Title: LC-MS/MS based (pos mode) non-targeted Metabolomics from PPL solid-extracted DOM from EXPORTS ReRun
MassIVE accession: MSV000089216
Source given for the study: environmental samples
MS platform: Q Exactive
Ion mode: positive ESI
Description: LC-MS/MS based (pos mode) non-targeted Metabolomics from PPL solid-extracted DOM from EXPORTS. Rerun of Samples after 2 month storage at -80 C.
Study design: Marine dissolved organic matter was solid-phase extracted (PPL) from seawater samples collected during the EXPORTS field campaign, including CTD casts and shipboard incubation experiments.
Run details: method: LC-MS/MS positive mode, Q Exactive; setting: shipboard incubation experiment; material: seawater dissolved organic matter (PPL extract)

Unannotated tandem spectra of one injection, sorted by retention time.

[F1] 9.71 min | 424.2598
INTENSE (40-100%): 74.097 | MODERATE (10-40%): 57.070, 219.209 | FAINT (0-10%): 130.116

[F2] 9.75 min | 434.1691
INTENSE (40-100%): 74.097 | MODERATE (10-40%): 57.071, 218.961 | FAINT (0-10%): 74.040, 225.874, 283.862

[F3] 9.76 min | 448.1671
INTENSE (40-100%): 74.097 | MODERATE (10-40%): 57.071 | FAINT (0-10%): 125.153, 287.042, 303.319, 437.354

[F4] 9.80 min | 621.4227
INTENSE (40-100%): 74.097, 183.162 | MODERATE (10-40%): 185.159 | FAINT (0-10%): 147.186, 221.780, 587.488, 621.420

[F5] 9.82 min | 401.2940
INTENSE (40-100%): 74.097 | MODERATE (10-40%): 343.131, 401.288 | FAINT (0-10%): 57.071, 80.948, 147.186, 183.162, 222.123, 288.247

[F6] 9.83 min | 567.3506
INTENSE (40-100%): 567.352 | MODERATE (10-40%): 74.097, 221.450 | FAINT (0-10%): 65.528, 72.610, 75.100, 112.283, 283.495

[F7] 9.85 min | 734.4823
INTENSE (40-100%): 74.097 | MODERATE (10-40%): 147.185, 183.162, 185.159 | FAINT (0-10%): 94.863, 272.055, 303.324, 728.112

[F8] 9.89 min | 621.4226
INTENSE (40-100%): 74.097, 183.162 | MODERATE (10-40%): 147.186, 185.159, 217.761 | FAINT (0-10%): 57.070, 303.319, 621.416

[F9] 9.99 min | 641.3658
INTENSE (40-100%): 641.374 | MODERATE (10-40%): 581.365, 583.374 | FAINT (0-10%): 92.025, 303.323

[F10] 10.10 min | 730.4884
INTENSE (40-100%): 74.097, 183.162 | MODERATE (10-40%): 147.186, 185.159 | FAINT (0-10%): 57.071, 292.228, 294.225, 401.294, 403.291

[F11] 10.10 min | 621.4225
INTENSE (40-100%): 74.097, 183.162 | MODERATE (10-40%): 185.160 | FAINT (0-10%): 57.071, 121.890, 121.974, 147.185, 303.323

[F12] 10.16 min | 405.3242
INTENSE (40-100%): 74.097 | FAINT (0-10%): 57.071, 183.162, 322.804

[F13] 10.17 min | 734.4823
INTENSE (40-100%): 74.097 | MODERATE (10-40%): 183.162, 185.159 | FAINT (0-10%): 75.100, 147.186, 220.998, 294.228, 303.323, 405.290, 458.865

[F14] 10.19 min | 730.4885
INTENSE (40-100%): 74.097, 183.162 | MODERATE (10-40%): 147.185, 185.159 | FAINT (0-10%): 217.033, 217.060, 292.228, 294.226, 303.325, 403.286

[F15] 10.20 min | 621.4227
INTENSE (40-100%): 74.097, 183.162 | MODERATE (10-40%): 185.159 | FAINT (0-10%): 57.070, 147.186, 222.128, 621.419

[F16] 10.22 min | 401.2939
INTENSE (40-100%): 74.097 | MODERATE (10-40%): 183.162, 217.928, 343.131 | FAINT (0-10%): 57.071, 80.948, 87.043, 87.050, 147.186, 303.337

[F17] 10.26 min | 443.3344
INTENSE (40-100%): 443.338 | MODERATE (10-40%): 74.097, 217.104 | FAINT (0-10%): 57.071, 69.079, 80.948, 109.102, 153.018, 303.334

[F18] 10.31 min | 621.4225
INTENSE (40-100%): 74.097, 183.162 | MODERATE (10-40%): 147.186, 185.159 | FAINT (0-10%): 57.071, 621.426

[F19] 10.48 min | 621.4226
INTENSE (40-100%): 74.097, 183.162 | MODERATE (10-40%): 185.159 | FAINT (0-10%): 57.071, 147.186, 621.431

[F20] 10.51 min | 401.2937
INTENSE (40-100%): 74.097 | MODERATE (10-40%): 183.162, 218.153 | FAINT (0-10%): 57.070, 80.948, 95.086, 109.101, 147.186, 150.104, 343.130

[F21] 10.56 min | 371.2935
INTENSE (40-100%): 74.097 | MODERATE (10-40%): 91.058, 285.009 | FAINT (0-10%): 57.071, 73.047

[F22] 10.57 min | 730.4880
INTENSE (40-100%): 74.097, 183.162 | MODERATE (10-40%): 185.159 | FAINT (0-10%): 147.186, 217.056, 217.081, 292.228, 294.227, 401.293, 403.292

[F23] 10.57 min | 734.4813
INTENSE (40-100%): 74.097, 183.162, 185.159 | MODERATE (10-40%): 147.185 | FAINT (0-10%): 57.071, 80.949, 184.166, 221.168, 294.229

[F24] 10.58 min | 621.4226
INTENSE (40-100%): 74.097, 183.162 | MODERATE (10-40%): 147.186, 185.159

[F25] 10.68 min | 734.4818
INTENSE (40-100%): 74.097, 183.162, 185.159 | MODERATE (10-40%): 147.186, 217.225 | FAINT (0-10%): 57.071, 80.948, 184.166, 199.143, 235.112, 294.225, 303.339

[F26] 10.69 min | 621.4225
INTENSE (40-100%): 74.097, 183.162 | MODERATE (10-40%): 185.159 | FAINT (0-10%): 147.186, 217.259

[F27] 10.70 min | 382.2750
INTENSE (40-100%): 80.948, 382.275 | MODERATE (10-40%): 74.097, 82.945 | FAINT (0-10%): 289.167

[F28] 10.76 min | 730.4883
INTENSE (40-100%): 74.097, 183.162 | MODERATE (10-40%): 147.186, 185.160 | FAINT (0-10%): 292.226, 401.293

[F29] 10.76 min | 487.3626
INTENSE (40-100%): 487.361 | MODERATE (10-40%): 74.097 | FAINT (0-10%): 110.886, 303.318, 329.776, 434.143

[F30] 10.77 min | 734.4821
INTENSE (40-100%): 74.097, 183.162, 185.159 | MODERATE (10-40%): 147.186 | FAINT (0-10%): 75.100, 184.166, 219.123, 294.224, 405.290

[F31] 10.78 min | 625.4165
INTENSE (40-100%): 74.097 | MODERATE (10-40%): 147.186, 183.162, 185.159 | FAINT (0-10%): 55.984, 57.071, 75.101, 83.932, 262.996, 411.047

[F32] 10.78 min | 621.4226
INTENSE (40-100%): 74.097, 183.162 | MODERATE (10-40%): 147.186, 185.159

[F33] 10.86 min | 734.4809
INTENSE (40-100%): 74.097, 183.162, 185.159 | MODERATE (10-40%): 147.186 | FAINT (0-10%): 75.100, 184.166, 294.225

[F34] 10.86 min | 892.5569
INTENSE (40-100%): 74.097, 183.162 | MODERATE (10-40%): 147.186, 185.159, 401.293, 403.291 | FAINT (0-10%): 292.228, 294.225

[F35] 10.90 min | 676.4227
INTENSE (40-100%): 74.097, 183.162 | MODERATE (10-40%): 185.158 | FAINT (0-10%): 53.022, 85.986, 147.185, 202.981, 303.319, 489.158

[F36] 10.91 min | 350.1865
INTENSE (40-100%): 74.097, 132.055 | MODERATE (10-40%): 96.079, 217.045, 322.260, 340.269 | FAINT (0-10%): 60.900, 80.948, 89.060, 220.062, 298.133, 303.322

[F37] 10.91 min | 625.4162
INTENSE (40-100%): 74.097 | MODERATE (10-40%): 183.162, 185.159, 217.028 | FAINT (0-10%): 57.071, 147.186, 303.338

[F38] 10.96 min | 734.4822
INTENSE (40-100%): 74.097, 183.162, 185.159 | MODERATE (10-40%): 147.186 | FAINT (0-10%): 57.071, 75.100, 184.164, 294.225, 303.345

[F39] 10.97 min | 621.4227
INTENSE (40-100%): 74.097, 183.162 | MODERATE (10-40%): 185.159 | FAINT (0-10%): 147.186

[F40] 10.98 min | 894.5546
INTENSE (40-100%): 74.097, 183.162 | MODERATE (10-40%): 147.186, 185.159, 292.228, 401.293, 403.292 | FAINT (0-10%): 255.184, 294.225, 405.288, 657.095, 657.458, 881.473

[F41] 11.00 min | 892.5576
INTENSE (40-100%): 74.097, 183.162 | MODERATE (10-40%): 147.185, 185.159, 401.294 | FAINT (0-10%): 71.956, 83.051, 150.109, 197.165, 232.096, 290.972, 292.227, 303.337, 315.672, 403.291, 521.081

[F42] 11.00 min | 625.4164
INTENSE (40-100%): 74.097 | MODERATE (10-40%): 183.162, 185.159 | FAINT (0-10%): 75.100, 101.965, 147.186, 303.323

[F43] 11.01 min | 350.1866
INTENSE (40-100%): 74.097, 132.055 | MODERATE (10-40%): 96.079, 217.847 | FAINT (0-10%): 80.948, 82.946, 93.011, 168.177, 303.337, 328.263

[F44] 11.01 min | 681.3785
INTENSE (40-100%): 74.097, 132.055 | MODERATE (10-40%): 134.052, 183.162, 205.144 | FAINT (0-10%): 57.071, 75.100, 96.079, 185.160, 207.142, 241.122, 243.118, 352.183, 606.882, 642.135

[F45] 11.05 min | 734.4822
INTENSE (40-100%): 74.097, 183.162, 185.159 | MODERATE (10-40%): 147.185 | FAINT (0-10%): 57.071, 75.100, 85.935, 184.166, 186.163, 217.904, 217.931, 292.228, 294.224, 328.725, 523.259

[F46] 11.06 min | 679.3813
INTENSE (40-100%): 74.097, 132.055 | MODERATE (10-40%): 183.162 | FAINT (0-10%): 57.071, 75.100, 96.079, 134.052, 142.159, 147.186, 185.159, 205.144, 223.894, 241.121, 243.118, 350.184, 352.184

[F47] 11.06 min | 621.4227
INTENSE (40-100%): 74.097, 183.162 | MODERATE (10-40%): 147.186, 185.159 | FAINT (0-10%): 217.963

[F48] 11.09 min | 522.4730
INTENSE (40-100%): 74.097 | MODERATE (10-40%): 57.071, 217.195 | FAINT (0-10%): 62.092, 63.930, 83.032, 287.276, 303.337, 344.809, 349.773, 432.068

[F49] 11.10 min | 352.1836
INTENSE (40-100%): 74.097, 132.055, 217.046 | MODERATE (10-40%): 96.079, 134.052 | FAINT (0-10%): 80.948, 118.980, 303.336

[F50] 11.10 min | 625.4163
INTENSE (40-100%): 74.097 | MODERATE (10-40%): 183.162, 185.159 | FAINT (0-10%): 57.070, 147.186, 148.077, 261.233, 303.341

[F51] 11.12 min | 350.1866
INTENSE (40-100%): 74.097, 132.055 | MODERATE (10-40%): 80.948, 96.079 | FAINT (0-10%): 51.910, 57.070, 72.091, 303.334

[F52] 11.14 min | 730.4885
INTENSE (40-100%): 74.097, 183.162 | MODERATE (10-40%): 147.186, 185.159 | FAINT (0-10%): 217.160, 292.229

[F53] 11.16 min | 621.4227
INTENSE (40-100%): 74.097, 183.162 | MODERATE (10-40%): 185.159 | FAINT (0-10%): 147.186, 217.050

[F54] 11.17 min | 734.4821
INTENSE (40-100%): 74.097, 183.162, 185.159 | MODERATE (10-40%): 147.186 | FAINT (0-10%): 80.940, 92.938, 121.939, 184.167, 296.226, 314.805, 352.777, 455.091, 541.993

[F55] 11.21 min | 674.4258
INTENSE (40-100%): 74.097, 183.163, 217.277 | FAINT (0-10%): 147.184, 185.159, 216.969, 303.347, 365.716, 656.148

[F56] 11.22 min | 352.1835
INTENSE (40-100%): 74.097, 132.055 | MODERATE (10-40%): 80.948, 96.078, 134.052 | FAINT (0-10%): 82.945, 116.924, 144.903, 232.213, 299.762, 303.330

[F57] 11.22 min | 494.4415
INTENSE (40-100%): 74.097 | MODERATE (10-40%): 57.071, 218.056 | FAINT (0-10%): 60.025, 78.961, 113.012, 162.107

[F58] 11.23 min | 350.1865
INTENSE (40-100%): 74.097, 132.055 | MODERATE (10-40%): 80.948, 96.079 | FAINT (0-10%): 55.985, 152.945, 181.214, 197.165, 198.006, 239.248, 251.116, 279.894

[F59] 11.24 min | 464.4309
INTENSE (40-100%): 74.097 | MODERATE (10-40%): 57.071 | FAINT (0-10%): 52.904, 171.803, 303.339

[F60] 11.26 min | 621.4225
INTENSE (40-100%): 74.097, 183.162 | MODERATE (10-40%): 185.159, 198.149, 217.792 | FAINT (0-10%): 57.071, 147.185, 217.765, 303.338, 330.144, 366.173, 453.920, 580.409

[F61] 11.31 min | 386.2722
INTENSE (40-100%): 74.097 | MODERATE (10-40%): 57.071 | FAINT (0-10%): 59.970, 312.083

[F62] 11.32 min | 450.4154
INTENSE (40-100%): 74.097 | MODERATE (10-40%): 57.071, 219.096 | FAINT (0-10%): 80.948, 169.122, 219.122, 223.015, 236.244, 294.027, 333.277

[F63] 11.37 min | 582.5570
INTENSE (40-100%): 74.097, 196.170 | MODERATE (10-40%): 213.196, 217.822 | FAINT (0-10%): 57.071, 89.060, 213.174, 303.327, 460.415, 477.440

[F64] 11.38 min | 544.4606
INTENSE (40-100%): 74.097 | MODERATE (10-40%): 57.071, 178.100 | FAINT (0-10%): 163.088, 282.279

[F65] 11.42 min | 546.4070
INTENSE (40-100%): 74.097 | MODERATE (10-40%): 361.193 | FAINT (0-10%): 57.071, 80.948, 131.150, 164.138, 206.101, 249.066, 303.334, 305.129, 417.256, 507.886, 513.936, 546.404

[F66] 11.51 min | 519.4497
INTENSE (40-100%): 519.449 | MODERATE (10-40%): 74.097, 487.426 | FAINT (0-10%): 60.058, 77.936, 107.096, 129.988, 151.145, 209.186, 232.987, 303.338

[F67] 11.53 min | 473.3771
INTENSE (40-100%): 74.097 | MODERATE (10-40%): 357.146 | FAINT (0-10%): 57.070, 80.948

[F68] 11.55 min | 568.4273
INTENSE (40-100%): 74.097 | MODERATE (10-40%): 210.185, 219.043 | FAINT (0-10%): 57.070, 80.949, 167.024, 168.055, 227.211, 303.329

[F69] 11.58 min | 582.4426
INTENSE (40-100%): 74.097 | MODERATE (10-40%): 57.071 | FAINT (0-10%): 90.922, 175.985, 240.150, 299.822, 323.341, 342.055, 353.697, 495.096

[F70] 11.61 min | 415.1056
INTENSE (40-100%): 357.147 | MODERATE (10-40%): 80.948, 82.945, 303.339 | FAINT (0-10%): 234.006, 320.709, 381.169, 398.171

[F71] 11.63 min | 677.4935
INTENSE (40-100%): 74.097 | MODERATE (10-40%): 357.148 | FAINT (0-10%): 57.071, 114.925, 191.827, 303.328

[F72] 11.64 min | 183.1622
INTENSE (40-100%): 74.097, 113.964, 131.974 | MODERATE (10-40%): 56.943, 57.071, 72.938, 90.948, 97.969, 141.959, 159.969 | FAINT (0-10%): 103.999, 118.968, 130.966, 152.117, 154.990, 171.043

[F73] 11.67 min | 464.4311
INTENSE (40-100%): 74.097 | MODERATE (10-40%): 357.147 | FAINT (0-10%): 57.071, 83.922, 110.037, 112.887

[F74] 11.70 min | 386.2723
INTENSE (40-100%): 74.097 | MODERATE (10-40%): 57.071, 217.161 | FAINT (0-10%): 100.993, 217.135, 303.316, 348.207
